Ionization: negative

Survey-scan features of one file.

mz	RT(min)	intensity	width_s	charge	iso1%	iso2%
1138.508	0.79	2.1e2	2	-	-	-
112.987	0.79	1.8e2	4	-	-	-
1308.420	0.79	1.4e2	2	-	-	-
1474.358	0.79	1.3e2	3	-	-	-
532.797	0.79	9.0e1	2	-	-	-
700.729	0.79	8.7e1	2	-	-	-
868.648	0.79	7.3e1	3	-	-	-
1431.373	0.79	5.6e1	4	-	-	-
296.883	0.79	1.3e3	3	-	-	-
380.847	0.79	1.0e3	3	1	8	36
722.654	0.79	5.6e2	2	-	-	-
638.690	0.79	5.4e2	2	-	-	-
892.578	0.79	5.1e2	2	-	-	-
554.729	0.79	4.2e2	2	-	-	-
550.770	0.79	3.8e2	3	-	-	-
298.885	0.79	3.3e2	3	-	-	-
1064.475	0.79	1.5e2	2	-	-	-
720.696	0.79	1.0e2	4	-	-	-
196.950	0.79	5.1e1	2	-	-	-
128.959	0.80	2.8e3	4	-	-	-
212.924	0.80	5.2e2	3	-	-	-
470.768	0.80	4.9e2	2	-	-	-
130.960	0.80	2.9e2	3	-	-	-
129.965	0.80	7.8e1	3	-	-	-
214.923	0.80	7.5e1	3	-	-	-
622.708	0.81	2.6e2	2	-	-	-
540.745	0.81	2.2e2	2	-	-	-
333.065	0.81	1.2e2	5	-	-	-
714.634	0.81	9.1e1	3	-	-	-
104.035	0.83	5.9e2	2	-	-	-
131.047	0.83	4.4e2	2	-	-	-
173.105	0.83	3.3e2	3	-	-	-
131.085	0.83	8.8e1	4	-	-	-
108.904	0.84	4.8e2	2	-	-	-
110.901	0.84	3.6e2	2	-	-	-
127.053	0.84	1.6e2	2	-	-	-
162.939	0.85	2.4e3	2	-	-	-
132.031	0.85	5.4e2	2	-	-	-
164.941	0.85	2.3e2	2	-	-	-
245.047	0.85	1.6e2	6	-	-	-
146.968	0.85	1.2e2	2	-	-	-
195.053	0.85	7.8e1	3	-	-	-
364.847	0.85	2.9e2	2	-	-	-
465.801	0.85	2.1e2	2	-	-	-
437.784	0.85	8.4e1	2	-	-	-
399.828	0.85	8.0e1	3	-	-	-
259.025	0.85	6.5e1	9	-	-	-
336.820	0.85	6.1e1	2	-	-	-
146.047	0.87	1.1e2	3	-	-	-
107.995	0.87	7.2e1	5	-	-	-
128.036	0.87	6.7e1	4	-	-	-
102.057	0.87	5.7e1	4	-	-	-
165.044	0.88	6.1e1	5	-	-	-
703.956	0.89	5.0e1	4	-	-	-
603.009	0.90	1.2e2	5	-	-	-
318.746	0.91	1.1e2	5	-	-	-
316.743	0.92	2.3e2	3	-	-	-
606.078	0.92	1.1e2	5	-	-	-
126.908	0.92	7.4e1	4	-	-	-
262.064	0.93	1.1e2	4	-	-	-
363.010	0.93	5.4e1	2	-	-	-
565.054	0.94	4.4e2	15	-	-	-
197.921	0.94	1.5e2	4	-	-	-
261.077	0.94	1.2e2	2	-	-	-
1262.243	0.94	1.1e2	2	-	-	-
517.151	0.94	1.0e2	2	-	-	-
746.238	0.94	9.6e1	2	-	-	-
135.923	0.94	8.8e1	3	-	-	-
578.996	0.94	4.1e1	4	-	-	-
341.109	0.95	1.0e3	2	-	-	-
404.108	0.95	1.0e3	3	1	22	6
377.087	0.95	7.7e2	4	-	-	-
1161.279	0.95	5.1e2	2	-	-	-
175.025	0.95	4.6e2	3	1	12	-
819.158	0.95	3.9e2	2	1	39	26
566.160	0.95	3.8e2	3	-	-	-
601.139	0.95	3.7e2	2	-	-	-
436.046	0.95	3.6e2	2	-	-	-
242.082	0.95	3.5e2	2	-	-	-
209.067	0.95	3.4e2	3	-	-	-
440.092	0.95	3.2e2	2	-	-	-
730.160	0.95	3.0e2	2	-	-	-
379.089	0.95	3.0e2	2	-	-	-
575.017	0.95	2.0e2	2	-	-	-
1004.230	0.95	1.9e2	2	-	-	-
179.058	0.95	1.8e2	3	-	-	-
342.119	0.95	1.8e2	3	-	-	-
357.091	0.95	1.1e2	3	-	-	-
1297.210	0.95	1.0e2	2	-	-	-
760.089	0.95	1.0e2	2	1	22	-
539.144	0.95	9.9e1	3	-	-	-
189.008	0.95	9.7e1	2	-	-	-
913.272	0.95	9.3e1	3	-	-	-
452.042	0.95	9.3e1	2	-	-	-
945.137	0.95	8.9e1	5	-	-	-
438.043	0.95	8.8e1	2	-	-	-
113.032	0.95	6.6e1	3	-	-	-
259.029	0.95	5.3e1	5	-	-	-
493.003	0.95	5.2e1	2	-	-	-
477.039	0.95	4.4e1	2	-	-	-
